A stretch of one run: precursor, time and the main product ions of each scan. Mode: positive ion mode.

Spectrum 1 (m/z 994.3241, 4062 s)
122.098 : 7%, 149.044 : 76%, 150.043 : 11%, 167.055 : 22%, 199.158 : 7%,
221.083 : 100%, 222.085 : 17%, 225.042 : 75%, 226.042 : 20%, 239.095 : 55%,
240.096 : 9%, 281.050 : 30%, 295.101 : 22%, 296.105 : 8%, 299.060 : 44%,
300.063 : 11%, 355.071 : 10%, 545.478 : 8%

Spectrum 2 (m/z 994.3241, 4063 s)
135.133 : 3%, 147.066 : 5%, 149.044 : 64%, 167.055 : 16%, 207.031 : 5%,
209.011 : 6%, 221.084 : 100%, 225.042 : 80%, 239.094 : 52%, 240.146 : 3%,
281.050 : 26%, 285.009 : 6%, 295.102 : 19%, 299.061 : 51%, 313.111 : 6%,
355.069 : 10%, 369.121 : 10%, 434.066 : 4%

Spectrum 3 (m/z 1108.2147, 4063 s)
296.330 : 15%, 297.334 : 20%, 298.337 : 11%, 299.341 : 2%, 300.324 : 1%,
301.330 : 2%, 534.597 : 1%, 535.598 : 4%, 536.603 : 5%, 537.608 : 4%,
552.606 : 16%, 553.610 : 66%, 554.613 : 100%, 555.616 : 67%, 556.618 : 17%

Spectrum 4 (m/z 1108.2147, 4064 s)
552.747 : 16%, 553.795 : 67%, 554.744 : 100%, 555.703 : 63%, 556.674 : 16%,
557.330 : 1%

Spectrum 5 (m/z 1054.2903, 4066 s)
149.044 : 84%, 167.055 : 14%, 221.084 : 83%, 222.084 : 19%, 225.042 : 57%,
239.094 : 46%, 281.050 : 57%, 282.050 : 15%, 285.008 : 36%, 299.061 : 85%,
300.060 : 30%, 341.016 : 38%, 355.069 : 100%, 356.069 : 51%, 359.027 : 57%,
360.028 : 22%, 415.035 : 30%, 416.036 : 20%

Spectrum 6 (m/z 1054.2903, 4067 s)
149.044 : 61%, 167.055 : 16%, 207.031 : 5%, 221.084 : 67%, 225.042 : 50%,
239.094 : 41%, 266.998 : 6%, 281.050 : 47%, 285.009 : 35%, 299.061 : 77%,
341.017 : 34%, 344.976 : 15%, 355.069 : 100%, 359.027 : 56%, 400.984 : 11%,
415.035 : 30%, 418.995 : 7%, 429.087 : 11%

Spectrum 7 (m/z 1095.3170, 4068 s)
445.516 : 20%, 488.471 : 16%, 492.357 : 19%, 519.530 : 25%, 543.722 : 16%,
605.750 : 18%, 633.705 : 26%, 707.615 : 14%, 810.523 : 26%, 811.741 : 34%,
840.027 : 14%, 911.939 : 15%, 955.087 : 33%, 1036.001 : 18%, 1037.010 : 22%,
1037.932 : 15%, 1078.060 : 100%, 1078.882 : 53%

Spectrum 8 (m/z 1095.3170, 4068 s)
492.383 : 22%, 517.787 : 10%, 519.462 : 14%, 603.668 : 18%, 669.616 : 14%,
809.641 : 38%, 810.687 : 100%, 811.672 : 13%, 953.967 : 51%, 1034.318 : 12%,
1035.202 : 12%, 1036.125 : 20%, 1037.174 : 15%, 1049.406 : 12%, 1060.023 : 13%,
1063.043 : 21%, 1077.066 : 85%, 1078.067 : 69%

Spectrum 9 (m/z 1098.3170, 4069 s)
487.471 : 29%, 491.423 : 23%, 521.359 : 50%, 522.411 : 22%, 605.787 : 16%,
633.829 : 26%, 634.629 : 39%, 712.756 : 19%, 713.827 : 18%, 747.745 : 19%,
861.828 : 16%, 996.599 : 20%, 1038.131 : 65%, 1039.139 : 23%, 1063.067 : 23%,
1066.041 : 34%, 1080.098 : 100%, 1081.148 : 63%

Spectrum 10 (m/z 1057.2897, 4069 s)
149.044 : 100%, 221.084 : 91%, 222.084 : 34%, 225.042 : 78%, 239.094 : 53%,
281.050 : 60%, 282.050 : 34%, 285.009 : 32%, 299.061 : 91%, 300.061 : 44%,
301.058 : 27%, 341.015 : 25%, 355.069 : 94%, 356.069 : 69%, 357.066 : 52%,
359.027 : 56%, 360.027 : 34%, 361.024 : 37%

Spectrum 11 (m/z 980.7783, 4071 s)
231.171 : 12%, 251.199 : 10%, 281.053 : 10%, 325.158 : 40%, 355.144 : 8%,
367.326 : 100%, 429.142 : 18%, 473.141 : 8%, 503.416 : 54%, 597.565 : 27%,
733.726 : 40%, 827.832 : 10%, 895.877 : 8%, 921.949 : 10%, 945.920 : 13%,
962.102 : 29%, 963.066 : 53%, 964.013 : 41%

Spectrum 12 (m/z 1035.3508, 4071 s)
445.308 : 13%, 449.352 : 100%, 512.745 : 15%, 628.718 : 16%, 766.699 : 12%,
779.807 : 11%, 924.153 : 12%, 976.169 : 15%, 977.154 : 11%, 977.933 : 24%,
989.984 : 13%, 1000.046 : 11%, 1003.163 : 17%, 1003.933 : 18%, 1012.459 : 12%,
1018.003 : 96%, 1019.050 : 100%, 1020.070 : 16%

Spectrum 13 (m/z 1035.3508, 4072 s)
449.299 : 63%, 483.579 : 13%, 552.822 : 40%, 553.787 : 22%, 627.667 : 12%,
654.689 : 10%, 692.608 : 9%, 701.698 : 12%, 778.726 : 15%, 783.927 : 11%,
975.822 : 19%, 977.031 : 33%, 977.895 : 13%, 1000.083 : 18%, 1003.844 : 15%,
1017.038 : 67%, 1018.074 : 100%, 1019.012 : 15%

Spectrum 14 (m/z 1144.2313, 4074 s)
517.441 : 7%, 538.480 : 6%, 552.702 : 44%, 592.750 : 100%, 845.896 : 6%,
859.699 : 5%, 891.406 : 10%, 892.196 : 15%, 1002.905 : 17%, 1004.175 : 8%,
1084.010 : 33%, 1084.875 : 15%, 1086.067 : 10%, 1100.814 : 8%, 1112.129 : 26%,
1116.350 : 7%, 1126.113 : 65%, 1127.123 : 13%

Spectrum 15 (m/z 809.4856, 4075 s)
95.085 : 6%, 97.101 : 2%, 109.101 : 3%, 111.116 : 3%, 121.100 : 2%,
123.116 : 4%, 125.000 : 2%, 137.132 : 2%, 146.981 : 10%, 184.073 : 100%,
185.076 : 11%, 340.003 : 4%, 483.298 : 2%, 552.606 : 7%, 604.535 : 2%,
626.582 : 16%, 750.582 : 5%, 791.757 : 3%

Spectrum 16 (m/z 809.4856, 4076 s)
184.088 : 12%, 340.079 : 12%, 417.462 : 46%, 435.443 : 100%, 527.547 : 4%,
552.673 : 6%, 555.535 : 7%, 625.724 : 4%, 626.663 : 5%, 668.606 : 7%,
749.596 : 15%, 750.633 : 56%, 751.675 : 4%, 753.729 : 7%, 777.889 : 6%,
790.870 : 21%, 791.829 : 46%, 792.589 : 29%

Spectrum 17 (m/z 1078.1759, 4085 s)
268.299 : 11%, 269.302 : 7%, 296.330 : 28%, 297.334 : 22%, 298.337 : 4%,
300.325 : 4%, 301.328 : 2%, 506.565 : 3%, 507.568 : 5%, 524.575 : 55%,
525.579 : 98%, 526.582 : 45%, 534.597 : 2%, 535.598 : 7%, 536.602 : 3%,
552.606 : 49%, 553.609 : 100%, 554.613 : 53%

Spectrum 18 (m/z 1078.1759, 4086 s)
449.303 : 2%, 473.460 : 2%, 524.673 : 47%, 525.690 : 93%, 526.683 : 46%,
552.739 : 51%, 553.741 : 100%, 554.722 : 54%, 555.421 : 1%, 992.884 : 1%,
1031.092 : 2%, 1060.066 : 4%, 1061.112 : 2%

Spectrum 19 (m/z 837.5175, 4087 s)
305.347 : 2%, 319.371 : 2%, 333.371 : 1%, 340.012 : 11%, 361.435 : 1%,
445.508 : 48%, 463.475 : 100%, 464.190 : 3%, 480.668 : 1%, 652.653 : 2%,
654.748 : 1%, 778.679 : 25%, 781.746 : 2%, 818.887 : 5%, 820.347 : 19%

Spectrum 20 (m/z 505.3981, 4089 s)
123.112 : 5%, 137.131 : 6%, 165.145 : 6%, 281.198 : 7%, 283.204 : 12%,
393.482 : 6%, 395.424 : 9%, 403.493 : 8%, 407.359 : 19%, 429.408 : 5%,
445.443 : 7%, 446.711 : 6%, 447.441 : 10%, 473.494 : 6%, 486.351 : 8%,
487.514 : 100%, 488.521 : 19%, 497.002 : 10%

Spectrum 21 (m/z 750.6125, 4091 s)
361.333 : 9%, 364.264 : 49%, 367.313 : 13%, 387.362 : 23%, 390.327 : 49%,
392.327 : 15%, 609.771 : 10%, 626.651 : 12%, 648.776 : 14%, 690.797 : 11%,
692.624 : 12%, 694.816 : 17%, 707.789 : 8%, 708.876 : 11%, 715.827 : 8%,
732.007 : 24%, 732.828 : 100%, 733.762 : 30%

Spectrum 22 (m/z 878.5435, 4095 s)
184.142 : 21%, 595.604 : 27%, 596.591 : 8%, 597.562 : 41%, 598.690 : 36%,
599.576 : 11%, 600.646 : 14%, 693.816 : 8%, 694.864 : 9%, 737.806 : 11%,
794.854 : 8%, 818.873 : 17%, 819.823 : 21%, 820.940 : 10%, 846.959 : 19%,
860.028 : 59%, 860.902 : 100%, 861.814 : 24%

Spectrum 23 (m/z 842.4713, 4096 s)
495.592 : 11%, 515.583 : 6%, 521.628 : 27%, 523.574 : 9%, 543.562 : 16%,
547.600 : 5%, 549.584 : 47%, 569.624 : 20%, 571.571 : 24%, 573.715 : 5%,
575.583 : 20%, 577.647 : 32%, 597.596 : 26%, 782.855 : 5%, 807.766 : 10%,
823.917 : 13%, 825.020 : 21%, 825.853 : 100%

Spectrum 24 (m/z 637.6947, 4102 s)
242.192 : 5%, 259.180 : 18%, 300.370 : 6%, 381.298 : 6%, 397.350 : 23%,
544.644 : 5%, 577.629 : 8%, 579.464 : 5%, 581.322 : 24%, 590.698 : 7%,
591.733 : 100%, 602.763 : 8%, 609.730 : 6%, 618.859 : 23%, 619.737 : 74%,
620.714 : 61%, 621.546 : 6%, 628.791 : 6%

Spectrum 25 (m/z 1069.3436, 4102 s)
149.044 : 59%, 167.055 : 17%, 221.084 : 94%, 222.084 : 19%, 223.080 : 11%,
225.042 : 100%, 226.042 : 20%, 227.039 : 13%, 239.094 : 51%, 240.094 : 9%,
241.090 : 11%, 281.050 : 24%, 283.047 : 7%, 295.103 : 14%, 299.061 : 47%,
300.061 : 13%, 301.057 : 8%, 355.069 : 11%

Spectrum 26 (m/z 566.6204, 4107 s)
267.313 : 6%, 282.337 : 20%, 299.322 : 5%, 300.366 : 45%, 309.362 : 16%,
310.359 : 19%, 327.383 : 5%, 547.870 : 9%, 548.764 : 100%, 549.698 : 27%

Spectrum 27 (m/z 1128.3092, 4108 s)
265.120 : 9%, 267.017 : 11%, 281.062 : 49%, 282.020 : 34%, 325.144 : 11%,
341.131 : 36%, 342.085 : 9%, 355.095 : 88%, 356.084 : 44%, 429.183 : 100%,
430.169 : 55%, 503.343 : 17%, 504.187 : 26%, 505.436 : 11%, 576.941 : 12%,
1096.394 : 20%, 1111.172 : 15%, 1112.180 : 44%

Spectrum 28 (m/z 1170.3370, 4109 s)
337.191 : 14%, 592.382 : 17%, 609.658 : 16%, 627.503 : 17%, 649.485 : 17%,
712.455 : 29%, 898.207 : 14%, 919.773 : 60%, 926.925 : 22%, 937.195 : 16%,
939.039 : 17%, 943.040 : 18%, 966.120 : 21%, 1006.874 : 13%, 1110.883 : 13%,
1113.241 : 26%, 1153.210 : 100%, 1154.188 : 29%

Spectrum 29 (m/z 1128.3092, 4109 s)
248.992 : 6%, 250.982 : 5%, 267.057 : 12%, 281.018 : 28%, 295.053 : 4%,
325.028 : 13%, 341.037 : 33%, 355.078 : 86%, 415.024 : 8%, 429.087 : 100%,
503.167 : 29%, 552.701 : 6%, 576.637 : 5%, 577.281 : 6%, 1068.178 : 3%,
1095.112 : 8%, 1110.430 : 13%, 1111.417 : 16%

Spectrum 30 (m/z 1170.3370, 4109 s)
529.489 : 44%, 530.451 : 26%, 543.520 : 31%, 594.462 : 29%, 600.548 : 25%,
792.377 : 34%, 815.842 : 47%, 909.999 : 25%, 910.893 : 30%, 967.973 : 32%,
976.057 : 37%, 1059.202 : 44%, 1110.193 : 98%, 1110.906 : 26%, 1124.121 : 34%,
1137.920 : 40%, 1152.113 : 100%, 1153.031 : 47%

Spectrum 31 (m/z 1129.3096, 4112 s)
281.121 : 15%, 282.015 : 15%, 341.067 : 17%, 342.055 : 19%, 343.113 : 14%,
355.041 : 37%, 356.061 : 17%, 357.101 : 28%, 429.068 : 55%, 430.173 : 58%,
431.139 : 29%, 503.009 : 15%, 505.294 : 20%, 552.702 : 70%, 553.666 : 56%,
578.697 : 71%, 579.707 : 100%, 1114.388 : 19%

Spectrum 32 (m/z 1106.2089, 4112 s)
296.329 : 3%, 297.332 : 2%, 552.606 : 52%, 553.609 : 100%, 554.612 : 47%

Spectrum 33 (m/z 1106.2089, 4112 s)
552.753 : 54%, 553.698 : 100%, 554.659 : 54%, 555.355 : 3%

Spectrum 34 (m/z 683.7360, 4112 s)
132.138 : 18%, 133.141 : 3%, 296.330 : 2%, 297.334 : 1%, 535.600 : 1%,
552.607 : 20%, 553.610 : 100%

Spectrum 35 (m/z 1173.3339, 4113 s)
417.421 : 39%, 536.514 : 43%, 585.664 : 35%, 594.665 : 36%, 620.951 : 73%,
621.910 : 100%, 725.766 : 36%, 735.764 : 41%, 815.748 : 54%, 890.820 : 37%,
921.794 : 71%, 936.243 : 42%, 944.866 : 44%, 1024.043 : 39%, 1116.360 : 39%,
1127.110 : 36%, 1129.462 : 63%, 1155.248 : 58%

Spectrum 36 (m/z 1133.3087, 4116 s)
343.056 : 6%, 355.043 : 11%, 356.183 : 8%, 357.159 : 11%, 358.108 : 9%,
430.092 : 15%, 431.115 : 14%, 432.117 : 11%, 505.329 : 12%, 552.650 : 83%,
553.674 : 84%, 554.750 : 8%, 579.750 : 15%, 580.752 : 85%, 581.724 : 100%,
609.761 : 7%, 1115.085 : 17%, 1116.131 : 20%

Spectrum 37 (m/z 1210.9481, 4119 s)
574.509 : 22%, 584.559 : 17%, 586.655 : 20%, 597.679 : 16%, 599.545 : 23%,
600.535 : 15%, 606.728 : 19%, 608.642 : 20%, 650.583 : 14%, 926.953 : 15%,
1148.280 : 14%, 1151.245 : 36%, 1165.266 : 22%, 1167.034 : 20%, 1179.237 : 20%,
1192.576 : 28%, 1193.279 : 100%, 1194.365 : 20%

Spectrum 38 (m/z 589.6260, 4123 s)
151.080 : 12%, 165.092 : 7%, 193.174 : 8%, 323.293 : 8%, 337.306 : 10%,
351.369 : 12%, 365.385 : 11%, 379.364 : 9%, 393.420 : 9%, 421.471 : 12%,
435.460 : 11%, 449.496 : 13%, 463.513 : 13%, 477.541 : 13%, 491.663 : 8%,
505.548 : 14%, 519.553 : 9%, 571.681 : 100%

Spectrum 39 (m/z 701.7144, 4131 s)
267.215 : 7%, 281.196 : 7%, 295.279 : 8%, 309.266 : 7%, 323.313 : 8%,
351.361 : 8%, 365.371 : 9%, 379.390 : 7%, 393.427 : 9%, 407.426 : 9%,
421.465 : 7%, 435.456 : 8%, 449.469 : 9%, 643.721 : 8%, 665.698 : 9%,
682.857 : 8%, 683.782 : 100%, 684.712 : 11%

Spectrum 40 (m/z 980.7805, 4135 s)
257.240 : 5%, 367.269 : 100%, 503.502 : 13%, 597.552 : 22%, 659.651 : 15%,
691.688 : 6%, 733.654 : 26%, 827.123 : 4%, 827.831 : 16%, 895.795 : 10%,
920.958 : 9%, 922.040 : 6%, 923.060 : 5%, 945.959 : 5%, 949.055 : 4%,
962.038 : 18%, 963.063 : 50%, 963.888 : 29%

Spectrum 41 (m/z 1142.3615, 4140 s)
281.079 : 98%, 295.136 : 84%, 296.157 : 64%, 355.262 : 19%, 369.142 : 100%,
370.122 : 63%, 540.790 : 22%, 651.689 : 24%, 740.133 : 19%, 804.733 : 23%,
819.771 : 26%, 860.746 : 32%, 891.763 : 68%, 1003.027 : 25%, 1083.087 : 40%,
1101.171 : 29%, 1125.157 : 85%, 1126.077 : 69%

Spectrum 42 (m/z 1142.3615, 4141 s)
280.989 : 64%, 295.001 : 65%, 369.112 : 100%, 574.779 : 21%, 784.039 : 11%,
808.865 : 13%, 831.843 : 12%, 927.293 : 13%, 974.405 : 11%, 1054.155 : 11%,
1082.159 : 19%, 1082.989 : 14%, 1084.231 : 20%, 1106.088 : 16%, 1111.078 : 20%,
1112.816 : 15%, 1124.170 : 82%, 1125.007 : 46%

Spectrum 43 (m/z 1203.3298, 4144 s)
265.084 : 12%, 267.063 : 12%, 281.018 : 60%, 282.104 : 16%, 325.159 : 15%,
341.020 : 52%, 343.072 : 17%, 355.119 : 59%, 356.150 : 28%, 357.083 : 34%,
429.188 : 100%, 430.168 : 57%, 431.227 : 43%, 503.244 : 54%, 505.242 : 20%,
1171.330 : 18%, 1186.013 : 14%, 1187.331 : 41%

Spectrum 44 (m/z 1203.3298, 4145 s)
267.208 : 10%, 281.096 : 60%, 282.138 : 28%, 326.021 : 10%, 327.050 : 9%,
341.103 : 59%, 342.158 : 23%, 355.033 : 75%, 356.223 : 28%, 429.190 : 100%,
430.228 : 93%, 503.150 : 67%, 504.197 : 30%, 577.376 : 11%, 651.090 : 9%,
652.064 : 10%, 1169.408 : 13%, 1170.439 : 20%

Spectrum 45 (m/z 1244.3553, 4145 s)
572.767 : 61%, 577.585 : 47%, 599.478 : 59%, 613.516 : 41%, 618.684 : 81%,
619.498 : 69%, 632.444 : 32%, 638.918 : 54%, 657.835 : 29%, 668.619 : 95%,
678.847 : 38%, 679.774 : 53%, 1001.220 : 78%, 1128.137 : 39%, 1186.323 : 31%,
1209.325 : 56%, 1227.356 : 100%, 1228.636 : 31%

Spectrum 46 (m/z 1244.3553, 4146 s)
603.649 : 27%, 608.655 : 45%, 616.527 : 24%, 617.743 : 86%, 618.773 : 50%,
678.878 : 47%, 720.935 : 22%, 810.806 : 32%, 893.965 : 28%, 901.037 : 39%,
982.950 : 25%, 1002.062 : 27%, 1087.031 : 22%, 1125.472 : 25%, 1184.192 : 34%,
1213.180 : 21%, 1226.370 : 100%, 1227.195 : 93%

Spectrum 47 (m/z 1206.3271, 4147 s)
282.265 : 50%, 283.122 : 33%, 285.301 : 29%, 341.304 : 36%, 342.168 : 46%,
355.138 : 85%, 356.325 : 67%, 357.224 : 58%, 358.223 : 33%, 429.207 : 88%,
430.154 : 100%, 431.264 : 87%, 503.306 : 28%, 504.188 : 38%, 505.271 : 70%,
506.343 : 45%, 1188.307 : 41%, 1189.373 : 47%

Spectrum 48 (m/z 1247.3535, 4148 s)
596.690 : 9%, 621.407 : 8%, 638.623 : 8%, 639.771 : 9%, 678.667 : 9%,
686.906 : 20%, 709.750 : 7%, 749.932 : 8%, 861.132 : 8%, 906.010 : 8%,
959.855 : 8%, 1153.470 : 7%, 1190.442 : 8%, 1215.308 : 9%, 1216.365 : 12%,
1229.316 : 23%, 1230.214 : 10%, 1247.357 : 100%

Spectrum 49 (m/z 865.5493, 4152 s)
263.287 : 1%, 305.270 : 2%, 319.330 : 2%, 333.319 : 2%, 339.972 : 12%,
361.433 : 1%, 377.456 : 2%, 389.437 : 1%, 403.420 : 1%, 473.555 : 64%,
490.155 : 2%, 491.521 : 100%, 552.653 : 2%, 805.454 : 2%, 806.701 : 5%,
847.085 : 6%, 847.972 : 11%, 848.632 : 11%

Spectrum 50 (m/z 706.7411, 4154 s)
184.036 : 4%, 324.283 : 2%, 325.329 : 2%, 380.327 : 2%, 381.273 : 4%,
579.410 : 3%, 580.523 : 7%, 613.789 : 2%, 622.863 : 4%, 632.780 : 4%,
648.786 : 3%, 653.799 : 11%, 663.849 : 2%, 671.762 : 100%, 672.481 : 5%,
687.756 : 4%, 688.802 : 20%, 689.777 : 32%

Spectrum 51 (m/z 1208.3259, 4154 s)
281.168 : 75%, 342.116 : 40%, 343.203 : 67%, 357.175 : 47%, 429.263 : 96%,
430.195 : 53%, 431.183 : 67%, 432.202 : 62%, 504.183 : 80%, 505.251 : 53%,
506.193 : 79%, 604.595 : 68%, 1148.288 : 85%, 1150.157 : 41%, 1167.066 : 46%,
1189.791 : 76%, 1190.793 : 71%, 1191.419 : 100%

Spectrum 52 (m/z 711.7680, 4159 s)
132.138 : 23%, 296.331 : 1%, 324.362 : 1%, 562.628 : 2%, 580.638 : 100%,
581.641 : 30%

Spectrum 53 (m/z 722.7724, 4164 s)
364.297 : 3%, 451.533 : 3%, 528.679 : 7%, 596.607 : 3%, 647.114 : 7%,
647.820 : 7%, 661.747 : 3%, 662.755 : 5%, 663.722 : 5%, 664.687 : 4%,
669.800 : 13%, 686.996 : 4%, 687.811 : 39%, 690.874 : 3%, 703.915 : 8%,
704.949 : 43%, 705.800 : 100%, 706.677 : 3%

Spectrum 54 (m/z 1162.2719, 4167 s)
296.330 : 1%, 297.334 : 1%, 324.361 : 2%, 562.625 : 1%, 563.630 : 2%,
580.637 : 47%, 581.640 : 100%, 582.644 : 47%

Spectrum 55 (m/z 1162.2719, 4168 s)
563.763 : 1%, 580.882 : 56%, 581.754 : 100%, 582.666 : 50%, 583.542 : 2%

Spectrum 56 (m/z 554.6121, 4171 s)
535.849 : 100%, 536.829 : 7%

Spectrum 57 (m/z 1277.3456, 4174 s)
267.048 : 12%, 280.995 : 44%, 281.971 : 12%, 325.011 : 12%, 341.015 : 37%,
342.032 : 16%, 343.110 : 12%, 355.068 : 100%, 356.082 : 41%, 357.075 : 30%,
429.064 : 83%, 430.085 : 50%, 431.102 : 33%, 503.139 : 51%, 504.235 : 26%,
505.139 : 25%, 1244.668 : 12%, 1245.483 : 12%

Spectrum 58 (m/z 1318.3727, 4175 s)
603.643 : 17%, 615.602 : 30%, 640.676 : 21%, 662.698 : 21%, 683.844 : 17%,
691.943 : 17%, 693.809 : 34%, 708.890 : 34%, 715.881 : 30%, 784.993 : 16%,
852.782 : 22%, 1187.844 : 16%, 1191.321 : 18%, 1258.827 : 42%, 1260.292 : 23%,
1287.276 : 26%, 1301.979 : 100%, 1302.663 : 19%

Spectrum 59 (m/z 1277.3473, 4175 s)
281.079 : 41%, 282.122 : 17%, 324.950 : 18%, 326.025 : 13%, 341.041 : 51%,
342.059 : 15%, 355.043 : 97%, 356.138 : 44%, 369.141 : 8%, 415.140 : 8%,
429.108 : 100%, 430.080 : 53%, 503.172 : 50%, 504.177 : 35%, 576.951 : 12%,
1022.423 : 8%, 1244.357 : 24%, 1260.507 : 8%

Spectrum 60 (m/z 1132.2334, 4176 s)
268.299 : 4%, 296.330 : 24%, 300.325 : 3%, 324.361 : 6%, 352.392 : 4%,
534.595 : 5%, 552.606 : 95%, 562.628 : 6%, 580.637 : 100%

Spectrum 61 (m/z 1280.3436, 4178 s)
281.139 : 31%, 282.130 : 21%, 283.059 : 31%, 324.944 : 24%, 327.056 : 23%,
341.168 : 26%, 343.110 : 20%, 355.039 : 78%, 356.058 : 64%, 357.072 : 100%,
429.160 : 58%, 430.147 : 59%, 431.208 : 75%, 432.241 : 30%, 503.244 : 19%,
504.213 : 31%, 505.267 : 20%, 1247.435 : 29%

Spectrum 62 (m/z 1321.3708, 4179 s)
575.522 : 17%, 591.557 : 29%, 695.617 : 20%, 698.694 : 40%, 717.811 : 25%,
745.866 : 18%, 784.906 : 17%, 983.929 : 31%, 997.410 : 22%, 1104.167 : 19%,
1242.348 : 17%, 1259.509 : 22%, 1261.254 : 15%, 1262.254 : 27%, 1285.178 : 18%,
1289.382 : 23%, 1303.544 : 100%, 1305.115 : 25%

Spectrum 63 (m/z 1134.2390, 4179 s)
268.299 : 4%, 296.330 : 27%, 297.333 : 15%, 298.337 : 3%, 300.325 : 3%,
324.361 : 7%, 325.364 : 5%, 352.392 : 3%, 535.598 : 6%, 552.606 : 53%,
553.609 : 100%, 554.612 : 44%, 562.628 : 3%, 563.631 : 5%, 564.635 : 3%,
580.637 : 46%, 581.640 : 96%, 582.644 : 48%

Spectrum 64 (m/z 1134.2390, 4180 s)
505.502 : 1%, 552.743 : 50%, 553.731 : 89%, 554.701 : 43%, 555.340 : 2%,
580.768 : 46%, 581.757 : 100%, 582.723 : 58%, 583.501 : 1%, 1116.151 : 1%

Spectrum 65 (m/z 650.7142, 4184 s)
125.138 : 1%, 139.105 : 2%, 153.130 : 3%, 155.141 : 2%, 169.188 : 2%,
195.158 : 1%, 295.346 : 10%, 310.345 : 12%, 323.396 : 11%, 370.452 : 10%,
398.447 : 2%, 590.724 : 2%, 594.536 : 1%, 619.841 : 2%, 620.795 : 2%,
631.825 : 4%, 632.889 : 24%, 633.781 : 100%

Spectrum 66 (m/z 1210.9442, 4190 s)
576.523 : 14%, 602.621 : 19%, 733.591 : 24%, 797.199 : 16%, 823.357 : 16%,
964.047 : 25%, 966.074 : 17%, 1147.452 : 24%, 1151.304 : 39%, 1152.651 : 31%,
1154.243 : 24%, 1165.464 : 21%, 1175.423 : 18%, 1177.025 : 15%, 1179.088 : 35%,
1192.566 : 48%, 1193.278 : 100%, 1194.164 : 28%

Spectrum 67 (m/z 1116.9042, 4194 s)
407.485 : 4%, 477.321 : 5%, 505.424 : 100%, 506.437 : 67%, 653.740 : 5%,
698.784 : 4%, 728.735 : 4%, 756.846 : 7%, 782.854 : 7%, 860.802 : 4%,
864.730 : 8%, 1032.075 : 6%, 1057.107 : 7%, 1073.101 : 4%, 1085.228 : 10%,
1086.139 : 4%, 1099.142 : 49%, 1100.156 : 6%

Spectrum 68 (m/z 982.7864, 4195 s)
367.299 : 58%, 368.315 : 59%, 369.305 : 25%, 504.610 : 18%, 597.532 : 13%,
598.512 : 16%, 599.589 : 17%, 649.569 : 27%, 650.620 : 16%, 661.586 : 13%,
735.826 : 16%, 922.271 : 13%, 923.084 : 21%, 924.069 : 18%, 924.983 : 17%,
964.066 : 64%, 965.052 : 100%, 965.969 : 58%

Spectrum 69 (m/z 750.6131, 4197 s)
361.324 : 5%, 364.313 : 22%, 367.378 : 13%, 387.377 : 10%, 390.321 : 27%,
392.458 : 7%, 410.471 : 5%, 556.791 : 12%, 609.625 : 5%, 690.738 : 4%,
691.862 : 4%, 692.747 : 6%, 714.870 : 6%, 715.911 : 26%, 718.898 : 7%,
731.923 : 13%, 732.841 : 100%, 733.763 : 34%

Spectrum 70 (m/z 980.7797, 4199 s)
257.212 : 8%, 367.321 : 100%, 503.435 : 19%, 597.534 : 20%, 647.593 : 8%,
649.618 : 12%, 650.658 : 7%, 651.641 : 7%, 675.625 : 10%, 676.652 : 6%,
691.586 : 9%, 695.592 : 9%, 697.712 : 8%, 733.687 : 21%, 827.649 : 15%,
962.026 : 8%, 963.261 : 18%, 963.951 : 21%

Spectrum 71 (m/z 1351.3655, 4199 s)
281.056 : 28%, 282.058 : 15%, 325.073 : 19%, 326.991 : 13%, 341.091 : 43%,
342.132 : 20%, 355.071 : 98%, 356.098 : 39%, 357.088 : 27%, 415.082 : 10%,
429.124 : 100%, 430.100 : 54%, 431.204 : 39%, 503.210 : 49%, 504.230 : 15%,
505.239 : 17%, 1097.330 : 10%, 1318.619 : 16%

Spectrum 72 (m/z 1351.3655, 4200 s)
281.018 : 20%, 282.181 : 7%, 325.083 : 14%, 326.020 : 8%, 326.947 : 7%,
341.070 : 29%, 342.043 : 14%, 355.086 : 85%, 356.079 : 32%, 415.091 : 17%,
416.159 : 10%, 429.116 : 100%, 430.157 : 47%, 503.174 : 40%, 504.165 : 18%,
1317.473 : 11%, 1318.435 : 11%, 1333.416 : 8%

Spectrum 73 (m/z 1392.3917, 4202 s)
325.245 : 43%, 629.820 : 53%, 653.604 : 57%, 729.781 : 44%, 742.819 : 73%,
757.727 : 64%, 816.869 : 62%, 837.679 : 64%, 873.674 : 39%, 885.048 : 100%,
1030.844 : 50%, 1110.727 : 39%, 1144.802 : 47%, 1198.204 : 37%, 1229.091 : 44%,
1304.968 : 83%, 1306.427 : 37%, 1375.520 : 85%

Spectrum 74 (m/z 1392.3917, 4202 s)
561.576 : 36%, 762.723 : 39%, 766.714 : 54%, 784.895 : 25%, 790.623 : 30%,
798.433 : 28%, 800.694 : 26%, 816.898 : 54%, 1009.209 : 29%, 1093.886 : 27%,
1275.372 : 36%, 1277.287 : 29%, 1306.249 : 40%, 1333.531 : 53%, 1334.547 : 48%,
1346.713 : 27%, 1356.260 : 26%, 1374.564 : 100%

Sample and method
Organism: Homo sapiens
Instrument: LTQ Orbitrap Velos
Sample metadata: time: 0 h; method: lipidomics LC-MS/MS, HSST3 column, positive mode; treatment: icMERS-CoV infection; material: primary lung fibroblasts
Data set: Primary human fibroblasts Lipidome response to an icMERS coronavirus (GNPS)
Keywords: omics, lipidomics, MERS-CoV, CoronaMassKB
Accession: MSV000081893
